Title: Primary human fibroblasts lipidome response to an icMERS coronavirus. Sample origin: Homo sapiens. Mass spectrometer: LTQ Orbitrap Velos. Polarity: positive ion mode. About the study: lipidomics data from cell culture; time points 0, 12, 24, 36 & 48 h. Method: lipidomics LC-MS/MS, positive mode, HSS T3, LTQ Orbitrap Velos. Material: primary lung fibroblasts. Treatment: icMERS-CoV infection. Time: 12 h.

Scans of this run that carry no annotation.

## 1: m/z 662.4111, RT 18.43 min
199.1156 55
301.1371 47
385.4030 14
399.3398 31
501.3513 100
527.5518 6
585.5162 48
626.4825 2
644.5402 4
645.5307 8

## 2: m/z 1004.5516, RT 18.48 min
335.3604 13
427.3356 6
452.4849 5
493.3633 37
535.4127 20
774.6035 9
777.5671 100
778.2642 11
819.6489 66
885.4827 8
909.6566 10
919.6750 8
986.6240 7
987.7924 16

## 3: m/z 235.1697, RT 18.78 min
55.0432 2
111.1061 3
123.1170 12
137.1032 8
147.9507 2
151.1911 33
165.1004 17
175.1964 12
176.9168 7
191.2457 10
193.2325 20
217.2035 100

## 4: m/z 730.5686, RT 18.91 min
159.1110 3
173.0461 29
231.1750 28
233.1713 7
255.1968 3
289.3252 11
291.2842 7
347.3503 12
349.3038 6
367.3863 5
483.4647 5
712.4307 8
713.5947 100
714.2734 3

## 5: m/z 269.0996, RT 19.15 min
96.1267 6
133.1139 6
149.1772 9
155.1771 13
167.1833 8
195.1647 6
199.1919 7
205.2379 6
209.2307 13
219.2610 6
233.2551 37
241.1896 10
251.2246 100
252.1438 9

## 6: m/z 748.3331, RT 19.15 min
93.8808 6
133.0863 17
153.9815 5
184.0734 100
187.0955 11
262.8047 6
283.0983 6
283.2641 7
374.3058 5
383.7030 5
491.1373 5
508.4651 6
544.2033 5
588.4288 6

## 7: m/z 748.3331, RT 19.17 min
184.0766 13
241.2536 5
266.2486 4
307.2448 7
315.1956 4
486.4422 4
540.0948 4
635.5214 6
675.6384 5
703.4762 100
729.6472 5
730.7861 59
731.7467 22
739.6115 4

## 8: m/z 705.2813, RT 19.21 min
149.0233 100
150.0267 29
184.0732 15
199.0754 23
200.0782 15
217.0858 25
235.0964 34
236.0999 21
383.1131 15
384.1159 22
401.1220 23
402.1258 35
403.1295 19
705.2802 25

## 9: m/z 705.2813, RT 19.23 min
184.0874 10
199.0670 10
235.0325 21
237.0807 11
384.2092 19
470.9906 9
532.3170 12
617.2220 22
618.2332 40
619.2974 100
620.4080 13
686.7048 10
687.6619 44
688.5892 11

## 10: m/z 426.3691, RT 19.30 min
191.1867 3
226.2049 3
248.9872 2
274.2026 3
313.2077 3
322.3098 18
323.3136 100
332.6512 3

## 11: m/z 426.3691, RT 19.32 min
313.3729 3
322.3118 15
323.3000 100
345.3377 2
351.2866 2
366.2789 3
368.3381 2
382.3378 2
391.4456 3
408.2540 8
409.3615 26
417.3593 3

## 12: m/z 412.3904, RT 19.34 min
150.1118 15
223.1389 8
255.1785 6
271.0956 6
283.1774 45
290.6877 13
337.4103 7
349.2175 27
352.2725 20
353.2787 7
367.4443 16
390.8850 7
394.3854 71
395.4470 100

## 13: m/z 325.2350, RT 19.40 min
95.0863 1
105.0333 1
105.0699 2
123.1167 2
135.0810 2
184.9077 1
220.0893 2
220.1130 5
221.1152 2
268.1680 3
289.3328 1
301.1012 1
307.2620 2
325.2351 100

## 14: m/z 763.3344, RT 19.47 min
94.9338 6
95.9087 5
111.0436 6
133.0851 6
170.8249 5
176.2047 6
184.0734 100
185.0766 14
275.0941 5
283.2628 31
284.2677 8
287.1505 7
524.3909 6
657.6062 6

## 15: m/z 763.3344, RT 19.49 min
183.9486 68
185.0836 17
283.2735 35
284.2869 13
499.5679 31
503.6680 15
578.0050 23
578.8026 100
626.5879 36
686.5132 14
703.5488 14
745.7337 31
754.0925 16
754.9352 18

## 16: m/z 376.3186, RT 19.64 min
113.1026 12
159.0611 15
163.0421 22
206.1805 17
252.1364 36
299.3054 58
305.3369 15
311.3224 25
313.3201 14
329.3434 17
345.2099 43
358.1896 66
359.0738 100
359.9641 15

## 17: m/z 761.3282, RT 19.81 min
184.0354 100
185.1420 10
309.2392 5
529.3773 7
547.5171 14
576.7591 9
653.5364 6
655.3394 7
685.7004 5
718.9783 9
743.2590 8
743.8635 13
744.7410 8
751.7542 8

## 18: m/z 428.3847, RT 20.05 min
128.9791 37
220.1347 31
269.2879 52
287.3307 25
309.2463 37
311.2120 31
319.0688 60
341.1514 55
359.2133 41
368.3584 41
383.4095 98
410.2921 100
411.4651 92
420.4234 27

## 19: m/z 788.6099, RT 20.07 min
173.1031 26
184.0497 14
231.1853 23
233.1125 5
288.9583 7
291.3048 5
347.3506 6
405.4560 4
407.2491 6
425.4082 4
523.4618 6
603.6036 37
770.8737 11
771.7242 100

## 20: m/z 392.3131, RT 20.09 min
220.1125 22
221.1090 36
222.1026 18
238.2254 9
250.1289 49
262.1837 10
264.1293 10
276.1588 15
279.1509 9
280.1742 13
290.1953 7
347.3163 19
374.3089 100
375.3698 15

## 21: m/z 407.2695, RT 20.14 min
133.0849 17
163.1986 12
195.1760 5
239.2590 30
242.8757 8
257.2672 20
285.2400 9
303.1991 6
305.3793 9
335.3649 12
351.4264 7
389.3984 100
390.3174 9
398.4658 6

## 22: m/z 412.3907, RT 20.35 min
256.0665 6
269.3118 9
306.3099 8
339.3892 11
349.4072 15
353.2842 12
354.2984 6
370.2981 22
374.4341 6
376.3839 8
377.1883 6
394.4612 100
395.3876 67
403.8791 20

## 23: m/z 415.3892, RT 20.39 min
128.0244 6
142.0805 22
210.1783 25
212.2348 15
224.2204 12
226.2227 17
228.1949 11
334.2584 16
335.3132 46
336.3366 71
352.3884 100
359.2023 5
397.3514 29
398.3545 7

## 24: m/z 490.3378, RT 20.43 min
101.0903 2
227.2114 55
262.2506 4
263.2563 3
301.2151 41
371.3662 3
413.4156 10
414.0905 3
427.3993 22
430.3934 5
432.2521 5
473.4822 100
481.5098 2

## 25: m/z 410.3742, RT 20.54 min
148.0597 3
350.3214 100
351.3029 5
352.3614 77
353.3061 2
365.4174 4
369.2181 7
375.3550 2
392.4495 25
393.3619 13

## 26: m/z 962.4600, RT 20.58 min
227.0167 21
325.2393 13
327.2578 10
419.2585 13
475.2947 21
511.3102 23
569.3615 21
609.3836 18
661.4572 11
741.5377 23
759.5199 39
795.4125 89
927.5229 33
945.5165 100

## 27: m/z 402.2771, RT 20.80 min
102.8638 4
137.9527 5
201.2035 5
282.2777 11
283.2632 100
295.3318 5
304.1072 5
361.9607 7
383.3307 6

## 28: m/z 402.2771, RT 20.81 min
201.2097 6
202.1141 8
219.2168 7
287.2069 7
321.2698 6
330.3047 24
332.3421 6
342.1333 10
343.0560 8
367.3878 10
380.6810 6
383.4043 7
384.3638 28
385.2797 100

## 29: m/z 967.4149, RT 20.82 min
135.0806 1
136.0846 1
234.7376 1
566.4221 1
636.4367 1
931.4382 13
932.4401 4
967.4142 100

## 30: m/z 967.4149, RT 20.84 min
373.1386 2
726.4465 2
799.5413 3
931.5663 100
932.5909 65
948.8494 2
950.7672 3
